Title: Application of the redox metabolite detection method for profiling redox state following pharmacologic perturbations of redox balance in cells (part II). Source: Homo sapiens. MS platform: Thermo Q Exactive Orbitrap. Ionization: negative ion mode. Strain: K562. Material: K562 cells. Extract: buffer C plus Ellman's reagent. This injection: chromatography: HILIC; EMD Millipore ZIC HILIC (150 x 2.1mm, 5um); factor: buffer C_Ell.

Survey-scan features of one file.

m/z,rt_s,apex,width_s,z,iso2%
235.122,421,2.2e5,110,-,-
122.968,421,1.3e5,35,-,-
387.019,421,1.2e5,18,1,-
188.940,421,8.5e4,28,-,-
325.042,421,8.4e4,9,-,-
384.098,421,6.7e4,34,-,-
213.002,423,1.3e5,22,-,-
458.903,423,1.2e5,23,1,-
151.040,423,1.1e5,111,-,-
343.029,423,6.9e4,19,-,-
294.180,423,5.8e4,82,-,-
192.023,425,7.5e5,69,1,-
91.022,425,7.1e5,43,-,-
115.004,425,4.6e5,15,-,-
100.986,425,3.2e5,109,-,-
187.098,425,2.7e5,17,1,-
173.057,425,1.7e5,15,-,-
405.030,425,1.7e5,13,1,-
288.918,425,1.0e5,72,-,-
129.025,425,7.0e4,30,-,-
191.011,425,7.0e4,9,-,-
129.015,425,6.7e4,9,-,-
99.009,427,6.0e5,13,-,-
80.965,427,2.2e5,117,-,-
76.970,427,1.7e5,117,-,-
233.031,427,1.5e5,12,-,-
245.039,427,1.3e5,16,1,-
105.046,427,8.2e4,78,-,-
252.994,427,5.6e4,16,-,-
194.991,429,1.7e5,41,-,-
355.002,429,1.6e5,15,1,3
239.140,429,1.0e5,98,-,-
131.024,429,9.1e4,54,-,-
294.994,429,8.6e4,35,-,-
525.046,429,7.9e4,15,-,-
133.014,429,6.7e4,41,-,-
170.028,429,6.0e4,83,-,-
507.036,429,5.9e4,10,-,-
373.023,431,6.6e4,20,-,-
391.572,432,1.4e5,15,2,-
